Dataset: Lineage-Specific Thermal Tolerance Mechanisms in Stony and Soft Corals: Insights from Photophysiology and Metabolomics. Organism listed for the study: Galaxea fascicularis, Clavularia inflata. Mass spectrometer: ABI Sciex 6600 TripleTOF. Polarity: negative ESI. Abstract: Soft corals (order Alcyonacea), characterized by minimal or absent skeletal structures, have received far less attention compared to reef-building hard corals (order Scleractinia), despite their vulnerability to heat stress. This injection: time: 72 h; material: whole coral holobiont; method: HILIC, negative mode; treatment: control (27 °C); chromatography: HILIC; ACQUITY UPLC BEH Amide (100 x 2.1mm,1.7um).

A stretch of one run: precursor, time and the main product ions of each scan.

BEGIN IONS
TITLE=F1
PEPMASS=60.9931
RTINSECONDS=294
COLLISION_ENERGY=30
43.0009 78
60.9934 999
END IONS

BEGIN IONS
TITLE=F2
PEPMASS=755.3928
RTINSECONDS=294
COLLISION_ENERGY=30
667.3259 37
667.3512 21
711.3713 161
711.4124 15
755.3914 999
END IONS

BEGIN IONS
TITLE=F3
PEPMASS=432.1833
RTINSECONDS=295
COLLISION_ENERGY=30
59.0148 330
61.9884 169
241.1138 999
END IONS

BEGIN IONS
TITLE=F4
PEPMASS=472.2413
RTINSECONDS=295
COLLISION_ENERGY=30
262.0850 298
337.1815 506
408.1903 743
472.2370 999
END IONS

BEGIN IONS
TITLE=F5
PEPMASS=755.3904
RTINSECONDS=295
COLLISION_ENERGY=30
439.1337 58
667.3581 287
711.3759 999
END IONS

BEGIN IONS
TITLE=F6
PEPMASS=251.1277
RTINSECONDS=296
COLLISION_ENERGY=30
61.9891 999
236.1249 236
END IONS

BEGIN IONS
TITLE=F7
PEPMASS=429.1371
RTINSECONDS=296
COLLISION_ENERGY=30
59.0158 88
61.9885 999
116.0683 41
168.0297 99
242.1866 74
END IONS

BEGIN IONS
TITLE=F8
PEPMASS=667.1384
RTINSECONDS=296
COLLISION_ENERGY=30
665.0359 5
667.1432 999
END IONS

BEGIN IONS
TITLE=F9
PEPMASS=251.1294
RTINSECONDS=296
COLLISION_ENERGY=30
61.9920 392
214.9424 974
225.2576 997
226.0649 999
227.2195 751
227.2343 250
END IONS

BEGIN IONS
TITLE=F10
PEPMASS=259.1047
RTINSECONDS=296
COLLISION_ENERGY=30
96.9573 744
112.0905 800
174.9616 999
END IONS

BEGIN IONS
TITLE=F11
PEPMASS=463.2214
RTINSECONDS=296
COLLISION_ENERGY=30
109.0157 237
244.0638 355
336.9521 83
400.2054 182
400.2227 999
END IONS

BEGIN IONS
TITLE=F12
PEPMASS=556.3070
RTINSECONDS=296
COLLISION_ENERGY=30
556.2898 130
556.3107 999
556.3737 174
END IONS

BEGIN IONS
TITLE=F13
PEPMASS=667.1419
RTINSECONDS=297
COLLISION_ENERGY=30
667.1419 999
END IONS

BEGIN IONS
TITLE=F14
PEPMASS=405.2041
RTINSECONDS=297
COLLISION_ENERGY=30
59.0164 422
200.1384 259
301.1571 159
305.0037 639
322.8540 658
331.1493 999
331.1688 833
405.2009 553
END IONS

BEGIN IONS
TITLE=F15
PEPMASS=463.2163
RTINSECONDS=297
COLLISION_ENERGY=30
59.0131 96
61.9883 262
95.9767 41
96.0056 41
141.0186 247
200.1438 235
299.0045 144
400.2231 999
400.2642 250
END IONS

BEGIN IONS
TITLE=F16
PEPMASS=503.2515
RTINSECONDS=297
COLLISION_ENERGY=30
312.1622 999
END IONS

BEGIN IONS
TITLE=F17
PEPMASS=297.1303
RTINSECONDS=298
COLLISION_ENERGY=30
61.9900 999
END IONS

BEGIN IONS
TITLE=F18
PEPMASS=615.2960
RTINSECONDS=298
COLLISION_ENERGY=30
615.2722 91
615.3289 999
615.3557 91
END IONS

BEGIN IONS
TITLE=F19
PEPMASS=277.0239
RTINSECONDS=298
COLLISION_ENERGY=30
42.0000 258
72.0059 338
156.9805 999
240.9132 928
258.9285 962
END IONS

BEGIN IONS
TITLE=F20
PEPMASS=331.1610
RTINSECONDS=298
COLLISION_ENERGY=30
61.9888 999
74.0240 132
200.1452 326
END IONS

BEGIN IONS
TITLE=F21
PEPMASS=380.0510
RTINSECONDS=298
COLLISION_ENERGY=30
142.0469 291
186.0418 999
END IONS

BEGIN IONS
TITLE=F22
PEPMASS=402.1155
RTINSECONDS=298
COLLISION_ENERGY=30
59.0136 217
61.9878 999
142.0497 504
202.0796 200
END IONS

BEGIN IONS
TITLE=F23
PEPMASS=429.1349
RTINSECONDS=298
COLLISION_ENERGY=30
61.9884 999
END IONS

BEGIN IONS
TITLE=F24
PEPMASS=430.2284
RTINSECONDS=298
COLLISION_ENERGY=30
59.0131 37
61.9896 305
74.0246 125
144.0753 290
183.1215 131
386.2049 999
400.2260 387
END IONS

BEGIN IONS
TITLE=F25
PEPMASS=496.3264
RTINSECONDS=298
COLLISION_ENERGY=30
61.9870 133
116.0735 218
270.1748 999
454.3066 720
END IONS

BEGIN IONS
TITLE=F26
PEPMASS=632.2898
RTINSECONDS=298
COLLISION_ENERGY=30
265.1498 999
588.3106 261
END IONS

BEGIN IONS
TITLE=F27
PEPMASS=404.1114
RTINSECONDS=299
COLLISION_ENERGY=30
59.0126 223
61.9904 999
83.0112 198
142.0485 605
201.0273 719
END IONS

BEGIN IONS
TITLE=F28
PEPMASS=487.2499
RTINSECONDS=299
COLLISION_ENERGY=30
153.0637 24
243.1474 300
323.1415 69
353.1425 72
397.1819 115
443.2229 933
443.2393 324
487.2466 999
END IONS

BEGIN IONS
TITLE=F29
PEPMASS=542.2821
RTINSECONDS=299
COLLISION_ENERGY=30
59.0180 264
61.9900 135
542.2838 999
END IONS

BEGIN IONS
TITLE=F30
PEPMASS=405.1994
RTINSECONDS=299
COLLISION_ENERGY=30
103.0518 99
131.0491 77
200.1408 188
244.1422 80
257.1614 195
269.1573 81
274.1357 147
283.1861 96
301.1503 315
304.1420 117
304.1629 69
313.1517 211
331.1610 999
361.1747 131
END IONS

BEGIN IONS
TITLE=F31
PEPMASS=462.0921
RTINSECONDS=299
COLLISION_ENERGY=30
59.0147 11
153.0012 25
241.0024 109
335.9804 50
361.0367 65
462.0938 999
END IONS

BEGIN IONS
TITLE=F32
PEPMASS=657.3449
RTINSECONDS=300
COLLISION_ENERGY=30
141.0177 346
522.2856 999
595.4480 178
639.3232 804
END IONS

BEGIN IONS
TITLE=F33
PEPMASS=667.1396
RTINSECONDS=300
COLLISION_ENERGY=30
210.9908 9
541.0489 9
595.2798 12
667.1455 999
END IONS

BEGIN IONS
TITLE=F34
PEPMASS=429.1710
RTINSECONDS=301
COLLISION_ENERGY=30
61.9885 999
END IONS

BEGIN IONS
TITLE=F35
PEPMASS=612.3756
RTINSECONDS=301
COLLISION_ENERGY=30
222.1585 37
314.1798 71
371.2548 48
427.2620 320
428.2665 21
428.2894 62
442.2929 63
499.3096 34
499.3281 22
568.3032 24
594.2994 24
594.3422 12
612.3726 999
END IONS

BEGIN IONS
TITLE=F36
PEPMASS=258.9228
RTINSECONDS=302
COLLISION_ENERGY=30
158.9633 999
214.9794 775
END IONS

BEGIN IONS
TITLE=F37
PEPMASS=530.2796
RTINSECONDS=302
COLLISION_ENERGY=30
297.1280 999
END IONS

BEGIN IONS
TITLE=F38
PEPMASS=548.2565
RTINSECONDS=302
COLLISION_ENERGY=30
359.1512 92
430.1781 51
430.2028 202
460.2054 706
504.2285 766
504.2533 164
548.2542 999
END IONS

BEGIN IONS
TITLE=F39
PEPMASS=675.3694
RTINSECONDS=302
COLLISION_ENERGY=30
61.9887 509
612.3328 200
612.3754 999
END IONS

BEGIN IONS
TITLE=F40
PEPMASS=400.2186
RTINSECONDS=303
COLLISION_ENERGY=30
127.0544 90
130.0911 999
181.0643 589
201.0158 678
END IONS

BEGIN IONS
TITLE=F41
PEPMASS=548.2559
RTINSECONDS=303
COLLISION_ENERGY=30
172.0732 243
386.1678 182
460.1953 398
504.2133 250
504.2305 999
511.9861 252
530.2369 171
548.2566 434
END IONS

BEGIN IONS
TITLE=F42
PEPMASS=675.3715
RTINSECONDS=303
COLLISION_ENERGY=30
61.9894 404
427.2608 80
612.3734 999
675.3669 67
END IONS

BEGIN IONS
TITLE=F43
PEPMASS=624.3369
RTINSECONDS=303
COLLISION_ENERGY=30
114.0552 13
131.0472 8
249.0583 8
324.2015 9
369.2254 9
509.2886 32
509.3080 81
509.3273 22
550.3124 11
562.9279 17
606.2990 42
606.3216 31
606.3317 29
624.3370 999
END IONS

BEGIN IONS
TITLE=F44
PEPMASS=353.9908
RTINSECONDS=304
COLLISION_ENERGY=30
59.0158 181
61.9884 111
70.0304 315
111.0205 595
114.0213 201
139.0151 999
END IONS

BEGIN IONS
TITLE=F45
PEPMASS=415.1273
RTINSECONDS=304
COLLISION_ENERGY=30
59.0144 49
139.0259 152
197.0789 241
197.0927 120
241.0817 999
332.9839 391
END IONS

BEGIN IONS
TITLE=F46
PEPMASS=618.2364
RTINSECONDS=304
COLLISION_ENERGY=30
114.0550 52
423.1779 20
530.2422 67
586.2109 24
618.2341 999
END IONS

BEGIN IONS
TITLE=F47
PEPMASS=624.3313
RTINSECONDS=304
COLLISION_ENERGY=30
564.2926 475
606.3316 246
624.3264 999
END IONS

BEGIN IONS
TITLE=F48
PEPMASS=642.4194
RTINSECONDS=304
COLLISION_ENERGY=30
598.3735 666
598.3942 999
598.4359 148
END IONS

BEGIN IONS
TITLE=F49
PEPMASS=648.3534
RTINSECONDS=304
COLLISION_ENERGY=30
59.0169 28
371.1994 70
427.2595 112
428.2840 37
612.3724 999
621.2916 67
END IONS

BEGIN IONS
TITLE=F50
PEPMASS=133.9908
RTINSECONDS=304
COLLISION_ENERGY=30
80.9667 999
END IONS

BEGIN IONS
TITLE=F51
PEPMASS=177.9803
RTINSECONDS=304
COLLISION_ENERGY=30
80.9649 999
END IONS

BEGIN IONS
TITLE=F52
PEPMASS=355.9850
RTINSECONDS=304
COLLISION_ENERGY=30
111.0182 999
END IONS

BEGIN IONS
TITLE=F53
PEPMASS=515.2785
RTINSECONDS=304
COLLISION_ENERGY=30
471.2559 999
471.3055 88
515.2804 507
END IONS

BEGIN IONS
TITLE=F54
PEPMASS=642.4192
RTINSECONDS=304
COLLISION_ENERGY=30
598.3785 999
598.4074 205
642.4264 478
END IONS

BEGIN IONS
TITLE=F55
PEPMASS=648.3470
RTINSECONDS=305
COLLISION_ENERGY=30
427.2682 54
612.3716 999
END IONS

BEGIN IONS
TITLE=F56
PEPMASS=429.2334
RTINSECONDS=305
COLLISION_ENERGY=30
61.9880 999
88.0382 53
166.0850 72
211.1003 54
243.1665 87
281.1107 188
394.1938 74
END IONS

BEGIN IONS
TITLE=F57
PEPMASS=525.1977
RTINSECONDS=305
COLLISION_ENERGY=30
61.9917 385
128.0341 831
185.0577 999
295.1115 210
481.1665 537
END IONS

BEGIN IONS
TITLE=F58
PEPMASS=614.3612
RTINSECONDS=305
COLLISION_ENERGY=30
325.1540 5
429.2492 17
429.2658 14
614.3633 999
END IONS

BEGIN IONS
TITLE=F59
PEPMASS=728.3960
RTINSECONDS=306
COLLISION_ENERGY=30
61.9906 60
684.3507 999
END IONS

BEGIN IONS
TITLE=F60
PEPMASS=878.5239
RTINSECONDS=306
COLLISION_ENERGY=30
184.1086 145
265.1470 999
878.5278 633
END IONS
